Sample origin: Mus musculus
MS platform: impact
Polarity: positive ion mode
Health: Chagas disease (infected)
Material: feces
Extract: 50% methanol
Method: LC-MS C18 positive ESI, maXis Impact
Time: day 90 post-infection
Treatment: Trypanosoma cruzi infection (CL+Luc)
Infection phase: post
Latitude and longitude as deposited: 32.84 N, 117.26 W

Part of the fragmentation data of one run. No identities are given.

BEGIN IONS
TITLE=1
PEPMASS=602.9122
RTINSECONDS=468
103.046 50
117.098 100
131.077 28
157.107 42
157.128 33
175.137 64
186.129 29
233.181 30
313.204 47
375.201 59
433.242 62
471.345 30
491.293 51
549.325 50
576.388 77
576.886 45
599.406 38
601.354 33
END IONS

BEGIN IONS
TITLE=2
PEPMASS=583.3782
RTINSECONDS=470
115.082 1
117.098 3
133.091 1
175.140 2
233.181 1
389.218 1
447.259 2
448.258 1
505.300 2
505.339 1
547.370 2
548.372 1
554.375 5
554.880 2
555.375 1
563.342 2
580.350 1
583.378 100
END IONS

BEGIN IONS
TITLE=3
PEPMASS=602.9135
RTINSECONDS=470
103.048 40
115.083 37
117.097 100
131.075 34
141.023 37
157.122 35
165.099 40
175.140 52
233.181 37
375.208 53
433.246 80
491.278 35
549.325 55
569.383 36
576.393 60
601.369 52
END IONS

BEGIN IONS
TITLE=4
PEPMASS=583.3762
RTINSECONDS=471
99.089 1
103.086 1
117.060 1
117.097 2
175.140 2
314.193 1
331.176 2
389.216 3
447.258 2
448.267 1
505.302 1
547.368 1
547.873 1
554.377 6
554.871 3
555.384 2
563.339 1
583.377 100
END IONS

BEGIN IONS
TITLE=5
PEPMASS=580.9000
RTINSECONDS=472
87.050 23
117.062 46
117.098 70
131.076 61
142.945 23
157.107 32
175.137 75
233.183 35
331.172 27
371.244 25
389.218 59
389.247 45
447.262 39
505.313 45
545.380 36
554.373 100
554.880 99
579.333 33
END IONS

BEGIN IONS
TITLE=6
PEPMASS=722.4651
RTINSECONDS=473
99.086 2
117.098 4
157.107 3
175.136 4
233.183 3
291.222 1
313.210 2
319.138 2
331.211 1
389.252 1
435.217 1
493.260 2
551.309 1
609.344 2
667.390 2
686.456 1
693.477 1
722.463 100
END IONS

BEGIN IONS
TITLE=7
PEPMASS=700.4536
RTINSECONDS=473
99.087 2
117.098 6
131.075 3
158.082 2
175.140 5
186.133 1
233.179 2
313.201 2
331.217 1
333.156 2
391.196 1
507.282 1
623.360 1
664.444 2
664.930 1
671.950 1
681.400 2
700.450 100
END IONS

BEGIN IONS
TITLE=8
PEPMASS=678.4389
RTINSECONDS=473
87.051 2
116.084 1
117.098 5
131.077 3
157.126 1
175.139 3
186.129 2
233.178 3
313.206 2
331.210 1
371.244 1
642.384 1
642.432 3
642.935 2
649.446 2
649.934 1
676.414 2
678.438 100
END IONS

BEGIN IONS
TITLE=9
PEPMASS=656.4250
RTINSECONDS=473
103.046 2
117.098 4
131.077 5
157.110 1
175.138 4
233.179 3
303.155 1
313.205 2
331.218 2
505.341 1
620.409 6
620.913 5
621.413 2
627.412 1
627.924 1
651.392 2
653.398 2
656.423 100
END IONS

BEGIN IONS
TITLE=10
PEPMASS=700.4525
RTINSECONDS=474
99.088 1
115.082 1
117.098 6
131.079 2
133.092 1
157.111 3
175.139 3
186.132 1
233.181 2
333.156 2
371.241 2
389.251 1
391.198 2
565.322 1
623.365 2
664.948 1
671.448 2
700.451 100
END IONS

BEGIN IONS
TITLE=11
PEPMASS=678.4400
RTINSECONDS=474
103.048 1
108.096 1
115.082 2
117.098 8
131.076 2
157.127 1
175.140 4
233.181 2
313.202 1
347.171 2
371.245 1
389.256 1
447.294 2
579.333 2
637.377 2
642.425 2
676.437 1
678.437 100
END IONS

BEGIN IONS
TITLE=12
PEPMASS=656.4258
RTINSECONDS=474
99.087 2
103.044 2
117.097 4
131.078 2
175.138 4
233.180 3
255.160 1
313.200 1
361.188 1
389.252 2
419.228 1
477.262 1
593.352 1
620.416 4
620.912 2
627.917 1
651.389 1
656.425 100
END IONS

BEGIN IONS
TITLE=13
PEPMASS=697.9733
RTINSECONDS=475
99.089 27
103.044 26
115.082 26
117.098 90
175.138 78
186.130 22
215.152 22
233.180 24
333.155 18
389.255 19
391.197 25
449.235 21
507.280 33
671.441 25
671.964 17
681.405 28
694.463 100
694.963 40
END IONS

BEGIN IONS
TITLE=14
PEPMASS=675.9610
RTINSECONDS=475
87.052 22
103.047 38
108.093 27
117.098 93
157.131 29
175.139 100
186.130 20
233.178 33
313.206 22
347.176 34
389.251 29
447.292 29
521.299 34
579.335 21
637.385 24
649.430 26
649.943 26
672.445 28
END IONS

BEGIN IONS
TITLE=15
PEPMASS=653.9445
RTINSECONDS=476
103.047 45
117.097 100
175.139 86
233.181 45
313.207 26
331.214 33
361.192 32
389.253 28
419.230 25
447.296 23
477.270 32
535.307 25
593.348 29
620.410 42
627.417 59
627.916 25
651.395 47
652.397 26
END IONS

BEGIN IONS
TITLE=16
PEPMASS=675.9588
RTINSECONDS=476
103.046 43
117.097 100
157.110 25
157.128 25
175.138 68
233.179 49
389.254 27
405.209 30
447.292 22
463.248 25
521.301 32
579.334 27
637.379 25
642.423 23
649.426 20
649.941 30
672.448 35
672.944 24
END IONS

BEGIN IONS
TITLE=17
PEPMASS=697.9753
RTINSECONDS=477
103.046 18
117.098 37
157.111 13
158.079 9
175.141 36
233.176 12
333.162 12
367.196 25
391.201 15
449.241 11
565.324 13
623.361 12
664.947 9
671.454 19
693.958 15
694.461 100
694.970 25
695.471 20
END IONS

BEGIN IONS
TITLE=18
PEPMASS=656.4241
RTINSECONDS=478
108.093 1
117.098 5
157.111 2
157.129 1
175.139 3
186.130 1
233.178 1
331.211 1
361.185 2
389.249 1
419.230 2
477.269 2
535.307 1
593.350 2
627.431 1
627.918 1
651.392 2
656.424 100
END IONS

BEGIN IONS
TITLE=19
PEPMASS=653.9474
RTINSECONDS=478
99.088 32
103.045 29
115.081 23
117.096 100
157.129 30
175.139 79
233.180 42
313.202 22
371.243 24
389.255 24
419.232 35
447.296 27
477.269 41
535.313 30
593.351 26
627.421 28
650.433 38
651.398 50
END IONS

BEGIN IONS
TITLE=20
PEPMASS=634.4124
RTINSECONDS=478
103.045 2
117.098 4
157.128 1
175.138 3
233.177 2
317.161 1
389.257 1
433.245 2
447.293 1
491.281 2
492.297 1
549.332 2
550.327 1
605.409 2
605.908 2
607.367 1
631.457 1
634.412 100
END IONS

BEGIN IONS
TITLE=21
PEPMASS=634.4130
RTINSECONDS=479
99.087 1
103.045 1
117.098 4
175.138 2
233.180 1
313.203 1
317.165 1
371.244 1
375.202 2
389.258 2
433.244 3
491.286 2
549.322 2
598.408 1
605.415 2
605.913 1
607.367 1
634.411 100
END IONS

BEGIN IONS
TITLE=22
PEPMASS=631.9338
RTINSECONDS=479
87.052 30
103.046 61
108.093 43
117.098 100
157.122 32
175.138 95
233.178 48
255.158 33
313.203 30
317.163 36
375.203 59
389.252 39
433.246 97
491.281 45
605.410 68
605.914 29
607.372 43
630.386 29
END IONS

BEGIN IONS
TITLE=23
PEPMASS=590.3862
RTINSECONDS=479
115.084 3
117.096 5
131.076 10
149.140 3
233.181 3
301.160 3
343.170 3
345.192 3
389.258 4
447.298 3
461.277 3
533.023 5
554.378 38
554.878 23
555.375 7
577.359 3
588.561 3
590.383 100
END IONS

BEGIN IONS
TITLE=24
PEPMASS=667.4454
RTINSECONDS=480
99.087 23
103.082 34
131.076 97
165.097 28
175.137 27
186.127 24
331.213 26
347.173 22
371.241 26
521.301 23
634.416 68
634.910 59
635.427 22
663.910 58
664.410 100
664.914 91
665.410 39
665.487 52
END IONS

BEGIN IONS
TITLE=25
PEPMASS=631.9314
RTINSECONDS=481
103.047 46
117.096 100
157.124 39
175.141 44
179.106 23
233.180 22
313.205 23
375.200 30
389.253 35
433.242 44
491.292 32
549.338 23
576.712 26
605.419 23
605.904 51
607.362 27
628.431 56
628.926 40
END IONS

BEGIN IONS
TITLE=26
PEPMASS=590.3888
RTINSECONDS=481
81.035 4
117.099 6
131.076 14
331.211 4
343.165 5
412.365 4
533.019 5
554.375 37
554.874 26
555.378 13
587.433 5
590.385 100
END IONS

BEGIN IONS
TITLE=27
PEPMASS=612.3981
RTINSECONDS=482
87.050 3
99.088 2
108.093 2
117.098 3
131.076 2
175.139 1
222.913 1
389.219 2
447.257 1
505.296 2
563.354 1
576.385 2
576.894 2
583.393 3
583.896 4
584.393 2
612.398 100
END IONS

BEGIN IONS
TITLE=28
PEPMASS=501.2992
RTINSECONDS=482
197.088 4
499.280 3
499.340 8
499.379 8
501.299 100
END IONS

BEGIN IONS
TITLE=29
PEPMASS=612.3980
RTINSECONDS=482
117.061 1
117.097 3
131.078 3
157.124 1
175.137 1
184.079 1
186.130 1
233.179 1
313.203 2
331.173 1
331.210 2
389.215 1
447.258 2
563.336 2
583.395 2
583.896 3
584.399 2
612.399 100
END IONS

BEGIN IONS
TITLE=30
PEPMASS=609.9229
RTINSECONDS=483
99.088 21
107.093 19
115.082 28
117.098 59
175.136 48
233.179 20
255.164 28
313.207 21
389.211 41
447.270 28
505.298 36
563.338 27
576.387 29
583.393 100
583.893 72
607.050 41
607.401 39
608.364 30
END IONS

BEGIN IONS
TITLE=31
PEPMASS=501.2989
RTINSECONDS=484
197.087 3
483.346 1
498.328 1
498.366 1
499.344 40
501.301 100
END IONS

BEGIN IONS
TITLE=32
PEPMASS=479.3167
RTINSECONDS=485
95.091 12
109.107 11
111.121 7
133.107 10
135.122 13
149.104 8
161.138 7
163.116 7
165.097 100
166.102 9
177.094 8
187.080 11
189.134 7
191.108 10
321.277 10
413.346 8
477.299 27
479.317 98
END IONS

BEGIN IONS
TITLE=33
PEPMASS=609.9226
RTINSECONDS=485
87.052 22
117.059 33
117.098 42
157.128 38
175.138 33
186.112 18
233.174 25
313.201 22
325.216 44
326.220 42
389.218 41
447.258 64
505.298 35
563.344 36
583.398 100
583.898 32
606.406 18
608.402 37
END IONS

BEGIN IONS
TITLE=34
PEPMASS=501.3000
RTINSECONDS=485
499.341 100
501.299 72
END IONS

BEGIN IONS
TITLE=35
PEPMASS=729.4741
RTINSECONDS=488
99.087 3
117.098 7
157.112 2
157.126 2
158.083 2
175.139 5
233.181 2
255.161 2
333.157 2
389.256 3
391.195 2
429.286 1
449.242 2
507.279 2
565.322 2
623.366 2
681.402 2
729.471 100
END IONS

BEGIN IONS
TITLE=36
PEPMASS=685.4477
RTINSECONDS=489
99.088 2
103.046 1
117.098 6
157.113 2
175.140 3
186.129 2
233.179 2
361.186 2
389.256 2
419.226 2
447.296 2
477.268 3
535.305 2
593.352 2
651.396 2
656.444 2
656.943 1
685.445 100
END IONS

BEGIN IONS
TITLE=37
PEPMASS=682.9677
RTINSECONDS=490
99.087 34
103.046 28
115.082 24
117.098 100
157.110 37
175.139 80
233.179 44
361.186 36
371.242 25
389.253 34
419.227 38
447.292 26
477.271 31
535.308 26
593.357 38
651.390 43
656.442 27
679.447 39
END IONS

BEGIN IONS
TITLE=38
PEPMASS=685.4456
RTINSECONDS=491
99.089 1
115.082 1
117.097 4
131.077 1
172.098 1
175.138 3
205.111 2
313.203 2
331.215 1
361.189 2
389.252 2
477.267 1
535.311 2
593.354 2
651.393 2
656.447 2
656.944 2
685.445 100
END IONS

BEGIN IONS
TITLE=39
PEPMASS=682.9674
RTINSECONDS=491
99.088 33
103.044 33
117.098 100
147.074 32
175.138 70
205.112 33
233.181 55
313.202 25
361.189 34
389.257 38
419.230 35
477.268 44
505.335 24
593.361 24
651.396 52
656.943 24
679.452 74
681.423 23
END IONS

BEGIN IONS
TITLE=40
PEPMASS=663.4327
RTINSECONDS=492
103.045 1
117.098 3
157.110 1
175.137 2
186.128 2
233.180 1
313.199 1
317.164 1
375.202 1
389.254 2
433.243 1
447.291 2
491.282 2
549.328 2
607.371 3
634.430 1
661.453 1
663.432 100
END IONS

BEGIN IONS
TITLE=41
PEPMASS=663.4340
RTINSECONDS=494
103.044 2
117.098 5
175.136 3
186.130 1
233.179 2
255.162 2
331.209 2
375.198 2
389.254 2
433.249 2
491.286 2
505.330 1
549.325 2
634.424 3
634.929 2
660.431 3
661.463 3
663.433 100
END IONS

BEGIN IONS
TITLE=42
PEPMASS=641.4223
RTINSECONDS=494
87.050 2
99.089 2
117.096 3
131.078 2
175.138 3
331.210 2
389.222 2
389.250 2
447.262 3
505.312 2
563.341 2
563.378 2
581.376 3
581.723 2
603.421 2
612.426 4
612.923 3
641.419 100
END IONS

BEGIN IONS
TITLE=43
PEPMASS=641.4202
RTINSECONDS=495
117.059 2
117.098 5
157.107 2
175.139 5
186.131 3
255.161 2
313.200 2
331.172 2
389.217 4
389.260 2
447.265 2
447.295 2
505.299 3
563.336 2
612.423 4
612.922 3
621.388 2
641.420 100
END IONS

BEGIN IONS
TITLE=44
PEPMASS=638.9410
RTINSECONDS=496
115.082 48
117.060 45
117.097 100
175.138 48
233.180 33
389.218 58
447.260 38
505.304 40
563.343 40
581.724 25
603.413 26
612.418 57
612.919 63
613.423 27
621.381 58
635.405 36
636.070 39
637.424 38
END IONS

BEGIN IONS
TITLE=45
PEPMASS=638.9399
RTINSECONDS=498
117.060 24
117.099 100
131.076 30
175.138 36
337.029 34
389.215 27
389.252 25
393.089 36
447.259 27
525.180 26
563.341 29
581.238 80
582.256 31
612.422 48
613.423 29
621.388 29
635.429 50
637.314 31
END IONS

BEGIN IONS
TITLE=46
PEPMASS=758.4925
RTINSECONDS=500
99.088 2
103.047 2
117.097 7
157.111 2
175.140 4
186.130 3
215.150 2
233.180 4
313.200 2
389.255 2
447.294 3
449.235 2
563.380 2
565.330 2
681.405 4
682.409 2
739.445 4
758.493 100
END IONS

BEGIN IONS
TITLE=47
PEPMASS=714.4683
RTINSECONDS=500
99.087 3
103.046 3
117.098 7
147.071 2
175.139 5
186.130 2
233.180 2
361.186 3
389.253 3
419.226 2
447.298 3
477.267 2
535.305 2
651.393 3
685.464 2
709.437 2
710.433 2
714.467 100
END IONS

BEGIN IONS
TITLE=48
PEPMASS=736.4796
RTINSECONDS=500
99.088 2
103.046 2
108.093 2
115.082 2
117.099 8
157.110 3
175.138 5
215.151 2
233.180 2
313.204 2
331.213 2
389.253 3
447.299 3
579.333 3
637.380 3
695.425 3
707.980 2
736.480 100
END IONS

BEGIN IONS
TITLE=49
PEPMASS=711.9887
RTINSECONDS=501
115.083 34
117.098 100
157.112 28
157.127 29
175.139 78
186.130 36
233.178 43
361.183 33
371.244 28
389.256 33
419.232 31
477.267 44
505.343 28
535.309 34
593.354 34
651.393 45
708.470 29
709.446 40
END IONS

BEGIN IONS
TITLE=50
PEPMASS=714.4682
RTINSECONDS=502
99.087 2
103.047 2
117.097 7
157.108 2
175.139 4
186.130 3
233.180 2
313.204 3
331.213 2
389.251 2
419.227 3
447.298 3
477.271 2
535.312 2
593.355 2
651.392 3
709.430 3
714.468 100
END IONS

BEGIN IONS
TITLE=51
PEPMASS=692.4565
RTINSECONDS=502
108.091 1
117.098 6
131.076 1
157.113 3
175.139 4
177.123 1
186.133 1
233.182 2
313.200 2
375.200 3
389.251 1
433.245 2
447.293 3
491.286 3
549.325 2
607.368 2
665.419 3
692.455 100
END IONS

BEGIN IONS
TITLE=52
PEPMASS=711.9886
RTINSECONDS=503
99.087 31
103.045 32
117.098 100
157.114 30
157.126 32
175.138 83
186.131 33
233.181 33
361.187 39
389.254 42
535.313 26
593.350 49
651.388 40
685.465 27
708.474 38
708.796 32
709.132 52
709.441 64
END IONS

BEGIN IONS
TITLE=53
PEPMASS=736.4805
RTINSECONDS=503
87.054 2
115.081 2
117.098 8
157.109 2
157.127 2
175.139 4
186.133 2
233.181 4
447.296 5
463.250 3
505.335 2
521.294 3
579.338 3
637.383 2
679.458 2
695.417 2
707.479 2
736.480 100
END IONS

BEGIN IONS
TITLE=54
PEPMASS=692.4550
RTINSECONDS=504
99.089 2
103.045 3
117.098 6
175.138 4
186.130 3
233.179 3
313.201 2
375.201 3
389.256 4
433.246 3
447.294 2
491.283 4
549.327 3
607.367 2
663.447 3
665.413 3
689.449 2
692.454 100
END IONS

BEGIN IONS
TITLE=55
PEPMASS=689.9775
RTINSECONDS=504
103.043 20
108.093 36
117.098 100
133.093 22
157.111 34
157.129 35
175.137 74
186.127 24
233.179 45
313.202 30
375.199 34
389.251 24
433.246 42
549.329 31
607.369 35
630.089 30
665.419 22
686.460 35
END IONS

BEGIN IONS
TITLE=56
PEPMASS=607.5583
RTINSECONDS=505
109.108 8
121.108 8
123.123 8
135.123 10
137.139 8
149.138 12
163.155 11
179.185 8
189.169 12
191.185 7
203.184 11
205.200 10
217.200 8
243.216 9
257.230 14
285.262 15
369.355 100
370.359 27
END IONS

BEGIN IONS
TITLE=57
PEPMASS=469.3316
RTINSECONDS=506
187.042 100
188.047 13
205.056 6
469.333 17
END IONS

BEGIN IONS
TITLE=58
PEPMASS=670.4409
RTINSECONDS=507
99.088 2
115.082 2
117.097 3
157.109 2
157.126 1
175.139 6
233.181 3
313.202 2
389.217 3
389.257 2
447.272 2
505.302 2
563.339 2
621.392 2
622.385 1
641.437 3
641.947 2
670.440 100
END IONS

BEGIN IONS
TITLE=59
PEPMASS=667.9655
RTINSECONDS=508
117.063 19
117.098 44
133.093 19
175.140 48
186.131 18
331.214 18
389.224 28
389.241 31
447.256 28
447.301 20
505.307 24
621.381 22
641.437 39
641.940 32
664.444 15
664.762 100
665.098 95
665.432 46
END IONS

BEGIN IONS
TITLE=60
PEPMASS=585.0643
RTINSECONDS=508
99.088 40
117.098 100
133.094 56
144.082 30
175.139 81
188.110 42
313.205 50
331.215 68
389.260 72
437.238 47
447.293 54
462.282 34
505.336 85
545.361 31
553.318 52
563.376 33
582.377 31
583.396 34
END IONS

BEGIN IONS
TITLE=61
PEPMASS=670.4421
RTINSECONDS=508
115.082 2
117.059 3
117.097 5
175.138 3
186.124 1
233.180 2
313.206 2
331.175 2
331.207 2
389.219 3
389.254 3
447.258 3
505.299 2
563.340 2
641.437 4
641.941 3
642.436 2
670.441 100
END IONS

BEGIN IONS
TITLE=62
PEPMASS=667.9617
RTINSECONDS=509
117.096 42
175.138 42
233.178 27
389.215 14
389.252 19
447.262 20
447.291 19
505.299 25
563.343 21
621.381 16
641.429 22
641.940 22
664.450 29
664.765 85
665.099 100
665.434 62
665.761 28
666.103 16
END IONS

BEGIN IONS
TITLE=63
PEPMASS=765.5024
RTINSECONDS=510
87.052 3
99.088 5
117.098 7
157.109 2
157.131 3
175.139 8
186.130 3
233.179 4
313.201 3
405.210 2
447.295 3
463.255 3
505.340 2
521.292 2
637.379 2
695.417 3
753.464 2
765.500 100
END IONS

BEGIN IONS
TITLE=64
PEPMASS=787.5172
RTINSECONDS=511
87.052 3
103.046 4
117.098 7
157.109 4
157.129 3
175.139 8
186.129 3
233.180 5
331.216 3
369.353 3
389.253 4
447.295 4
449.238 3
505.334 3
565.320 3
623.363 3
739.450 3
787.513 100
END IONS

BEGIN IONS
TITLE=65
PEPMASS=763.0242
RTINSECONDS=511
99.088 25
103.047 32
115.082 23
117.098 100
157.112 37
157.130 47
165.089 23
175.139 75
186.129 36
233.180 46
389.253 32
521.299 25
563.376 23
637.380 21
695.418 45
753.460 25
759.500 39
759.863 24
END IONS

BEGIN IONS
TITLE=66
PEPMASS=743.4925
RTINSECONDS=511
87.052 2
103.047 3
117.098 9
175.140 8
186.130 5
233.179 4
313.203 2
361.187 3
389.255 3
419.225 3
447.293 3
477.270 3
505.335 2
563.384 3
651.388 3
709.426 4
710.432 2
743.488 100
END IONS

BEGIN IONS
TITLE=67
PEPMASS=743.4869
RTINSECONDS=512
99.088 4
103.045 3
115.081 2
117.099 9
157.128 3
175.138 7
233.180 3
313.202 3
361.188 3
389.257 5
419.227 5
447.296 3
477.269 2
563.378 3
593.352 3
651.391 3
709.437 3
743.488 100
END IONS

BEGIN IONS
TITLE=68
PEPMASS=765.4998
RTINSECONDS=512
99.088 2
103.046 2
117.098 7
157.111 3
157.130 2
175.137 7
186.129 3
233.182 4
313.199 2
389.257 4
405.213 3
447.293 3
505.343 2
521.295 3
637.380 3
695.419 4
753.460 3
765.500 100
END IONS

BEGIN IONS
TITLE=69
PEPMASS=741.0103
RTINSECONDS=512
99.087 26
117.097 100
157.109 41
157.126 36
175.138 77
186.128 27
233.179 33
331.215 22
389.255 38
419.229 35
438.291 23
447.296 50
496.333 28
505.334 31
593.351 24
621.427 23
651.395 22
737.496 23
END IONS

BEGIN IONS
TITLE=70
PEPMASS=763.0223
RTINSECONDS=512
99.088 21
103.045 27
115.082 31
117.098 88
157.123 26
175.138 100
186.130 21
233.180 41
389.251 33
447.299 27
463.259 27
505.337 18
579.334 23
695.420 22
753.459 27
759.517 63
759.848 19
760.009 18
END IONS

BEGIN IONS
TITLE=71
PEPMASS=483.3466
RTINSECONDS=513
437.267 4
481.265 3
481.366 29
483.347 100
END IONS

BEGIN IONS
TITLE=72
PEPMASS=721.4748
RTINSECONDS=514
103.046 5
115.083 2
117.098 6
157.110 3
157.125 2
175.139 5
186.130 2
233.179 4
375.203 3
389.255 2
433.243 2
447.300 5
491.286 3
505.341 2
607.367 2
665.409 3
718.450 2
721.475 100
END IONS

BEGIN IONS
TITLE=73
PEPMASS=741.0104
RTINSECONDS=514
87.052 30
99.087 29
103.047 31
115.082 29
117.096 100
157.111 25
157.128 49
175.138 72
186.130 43
233.182 44
389.255 60
438.287 30
447.300 40
496.331 39
505.340 32
563.377 28
709.436 32
737.503 53
END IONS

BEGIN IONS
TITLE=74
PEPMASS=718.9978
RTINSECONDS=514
99.089 29
103.046 25
108.093 26
115.083 31
117.098 100
157.110 31
157.128 31
175.139 74
186.130 28
233.180 55
313.207 28
389.255 43
433.240 53
447.297 58
491.283 26
607.376 35
665.412 32
715.477 33
END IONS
